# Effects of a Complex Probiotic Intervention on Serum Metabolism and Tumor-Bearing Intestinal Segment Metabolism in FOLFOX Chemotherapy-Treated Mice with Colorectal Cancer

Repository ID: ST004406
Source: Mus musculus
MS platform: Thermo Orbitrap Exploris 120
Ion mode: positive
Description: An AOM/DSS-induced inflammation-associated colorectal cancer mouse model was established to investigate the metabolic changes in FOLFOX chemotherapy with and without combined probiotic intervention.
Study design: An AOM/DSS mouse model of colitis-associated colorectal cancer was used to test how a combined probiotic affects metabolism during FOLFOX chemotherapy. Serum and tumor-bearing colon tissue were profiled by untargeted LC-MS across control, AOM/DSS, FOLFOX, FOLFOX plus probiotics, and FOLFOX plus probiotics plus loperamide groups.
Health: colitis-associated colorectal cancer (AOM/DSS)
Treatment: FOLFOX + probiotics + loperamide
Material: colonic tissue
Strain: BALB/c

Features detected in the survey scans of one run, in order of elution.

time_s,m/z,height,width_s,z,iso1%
97,350.087,2.3e5,3,-,-
97,294.062,2.3e5,12,-,-
97,90.297,2.1e5,5,-,-
97,154.097,1.8e5,6,-,-
97,171.091,1.8e5,35,-,-
97,184.133,1.7e5,33,-,-
98,785.652,2.2e6,6,1,47
98,386.326,1.8e6,5,1,25
98,707.597,1.3e6,6,1,17
98,464.386,7.1e5,5,1,32
98,744.551,4.6e5,7,1,48
98,180.088,4.4e5,5,-,-
98,384.310,2.8e5,6,-,-
98,805.620,2.5e5,10,1,53
98,847.608,2.0e5,5,1,47
98,275.135,2.0e5,5,-,-
98,164.081,1.9e5,29,-,-
98,823.607,1.6e5,4,-,-
99,783.637,1.7e6,6,1,51
99,396.311,6.3e5,5,1,24
99,335.127,5.4e5,5,-,-
99,227.114,4.5e5,6,-,-
99,123.940,3.6e5,13,-,-
99,431.275,2.5e5,5,-,-
99,797.654,2.4e5,5,1,56
99,408.214,2.1e5,3,-,-
99,179.013,1.9e5,18,-,-
99,293.059,1.6e6,12,-,-
99,118.032,1.4e6,25,-,-
99,70.029,7.5e5,26,-,-
99,184.003,7.2e5,13,-,-
99,380.185,4.1e5,5,1,22
99,781.621,3.7e5,7,1,49
99,358.295,2.6e5,9,-,-
99,162.077,2.2e5,33,-,-
99,311.069,2.0e5,8,-,-
99,630.376,1.8e5,5,-,-
99,326.138,1.6e5,3,-,-
99,142.976,1.6e5,9,-,-
100,107.967,4.3e5,13,-,-
100,779.604,3.4e5,5,1,56
100,139.914,3.0e5,13,-,-
100,281.099,2.9e5,4,-,-
100,381.311,2.7e5,3,-,-
100,267.072,2.4e5,27,-,-
100,795.576,1.9e5,5,1,77
100,360.022,1.9e5,3,-,-
100,275.048,1.7e5,9,-,-
100,247.074,1.7e5,7,-,-
100,391.176,1.6e5,3,-,-
101,298.114,2.2e6,5,1,10
101,286.089,1.6e6,5,1,10
101,759.635,1.5e6,6,1,39
101,302.063,1.3e6,4,-,-
101,163.050,9.2e5,32,-,-
101,124.024,7.5e5,29,1,13
101,259.103,5.5e5,3,-,-
101,336.070,4.4e5,4,-,-
101,168.025,3.9e5,14,-,-
101,392.279,3.0e5,7,-,-
101,320.097,2.9e5,3,-,-
101,527.379,2.6e5,3,-,-
101,387.041,2.2e5,5,-,-
101,415.291,1.9e5,3,-,-
101,339.141,1.7e5,5,-,-
101,344.048,1.6e5,3,-,-
101,677.559,4.5e5,5,-,-
101,126.066,3.0e5,20,-,-
101,257.099,1.8e5,3,-,-
101,100.050,1.6e5,3,-,-
102,379.295,1.6e6,3,1,26
102,753.589,1.3e6,5,1,41
102,370.295,1.0e6,6,1,21
102,751.573,9.8e5,5,1,53
102,769.561,9.7e5,5,1,49
102,436.355,8.7e5,4,1,25
102,767.544,8.3e5,4,-,-
102,115.086,7.2e5,10,-,-
102,205.060,6.4e5,12,-,-
102,548.407,3.8e5,3,1,27
102,743.605,3.7e5,7,1,36
102,745.624,3.2e5,5,-,-
102,739.573,3.2e5,3,-,-
102,608.391,2.7e5,6,-,-
102,185.059,1.9e5,19,-,-
102,242.113,1.6e5,3,-,-
103,329.149,1.2e6,4,1,16
103,81.290,1.0e6,3,-,-
103,81.066,8.4e5,3,-,-
103,826.505,6.3e5,5,1,47
103,582.374,5.9e5,3,-,-
103,810.531,4.5e5,5,-,-
103,606.376,4.3e5,3,-,-
103,81.401,4.1e5,3,-,-
103,81.177,3.6e5,3,-,-
103,916.616,3.6e5,3,-,-
103,434.339,3.3e5,3,-,-
103,699.540,3.1e5,6,-,-
103,729.073,3.0e5,3,-,-
103,536.405,2.1e5,3,-,-
103,356.279,2.0e5,5,-,-
103,233.059,2.0e5,3,-,-
103,414.321,1.9e5,4,-,-
103,988.655,1.3e6,5,1,53
103,1076.840,8.7e5,3,2,95
103,82.393,7.2e5,5,-,-
103,1004.626,5.9e5,5,-,-
103,713.554,4.8e5,4,2,98
103,716.573,4.2e5,4,-,-
103,368.279,4.0e5,7,1,24
103,1084.313,3.1e5,3,-,-
103,788.541,2.9e5,5,1,67
103,412.291,2.7e5,3,-,-
103,534.392,2.6e5,3,-,-
103,596.371,2.0e5,3,-,-
103,761.521,1.8e5,3,-,-
103,614.486,1.7e5,6,-,-
104,714.559,2.6e6,3,2,84
104,723.542,2.5e6,5,1,46
104,739.513,1.9e6,5,1,43
104,1065.846,1.6e6,3,2,110
104,722.546,1.5e6,3,2,90
104,704.511,1.4e6,4,-,-
104,726.057,1.3e6,3,-,-
104,520.376,1.2e6,4,1,37
104,80.618,1.1e6,5,-,-
104,167.048,9.4e5,25,-,-
104,142.035,9.4e5,25,-,-
104,761.629,7.6e5,3,1,34
104,1073.832,7.2e5,3,2,83
104,1084.824,7.2e5,3,2,94
104,152.056,5.7e5,4,-,-
104,80.729,4.5e5,5,-,-
104,175.895,4.5e5,4,-,-
104,721.540,4.4e5,3,-,-
104,383.789,4.2e5,4,-,-
104,78.510,4.0e5,3,-,-
104,1064.838,3.7e5,3,2,157
104,371.264,3.5e5,4,2,55
104,804.517,3.5e5,4,-,-
104,734.040,3.1e5,3,-,-
104,1075.828,3.1e5,3,-,-
104,176.018,2.9e5,3,-,-
104,82.504,2.8e5,4,-,-
104,801.542,2.6e5,4,-,-
104,580.359,2.6e5,3,-,-
104,570.457,2.5e5,66,-,-
104,179.118,2.3e5,35,-,-
104,842.477,2.3e5,4,-,-
104,176.146,2.1e5,4,-,-
104,160.045,1.9e5,8,-,-
104,199.039,1.9e5,9,-,-
104,303.067,1.7e5,9,-,-
104,765.533,1.6e5,3,-,-
105,78.398,2.8e6,4,-,-
105,508.376,2.4e6,4,1,33
105,570.353,1.4e6,5,-,-
105,199.001,8.5e5,32,-,-
105,711.542,6.1e5,5,1,42
105,391.777,6.0e5,3,-,-
105,76.618,5.8e5,4,-,-
105,781.548,4.4e5,5,-,-
105,687.541,3.6e5,4,-,-
105,837.535,3.5e5,3,-,-
105,384.289,3.4e5,4,-,-
105,854.098,2.3e5,4,-,-
105,76.730,2.3e5,3,-,-
105,700.546,2.2e5,4,-,-
105,594.351,1.6e5,3,-,-
105,494.360,1.8e6,5,1,24
105,634.479,1.2e6,4,1,35
105,148.042,9.3e5,4,-,-
105,87.044,7.4e5,4,-,-
105,75.061,7.1e5,3,-,-
105,104.992,5.6e5,24,-,-
105,632.466,5.2e5,4,1,39
105,199.999,4.9e5,29,-,-
105,590.320,4.8e5,4,-,-
105,727.514,4.4e5,4,1,50
105,394.197,4.4e5,4,-,-
105,1005.634,4.2e5,6,-,-
105,154.167,3.4e5,3,-,-
105,75.172,2.9e5,3,-,-
105,564.392,2.5e5,3,-,-
105,518.360,2.4e5,3,-,-
106,566.321,2.4e6,4,1,33
106,582.294,2.0e6,3,1,33
106,344.279,1.2e6,4,1,17
106,673.528,1.1e6,5,1,43
106,183.061,9.4e5,25,-,-
106,697.523,8.0e5,3,1,45
106,166.051,6.5e5,25,-,-
106,201.087,5.9e5,7,-,-
106,630.447,5.9e5,3,-,-
106,713.497,5.6e5,3,1,49
106,528.342,5.1e5,3,-,-
106,606.293,4.6e5,3,-,-
106,439.254,2.9e5,3,-,-
106,328.103,2.5e5,3,-,-
106,337.237,2.1e5,8,-,-
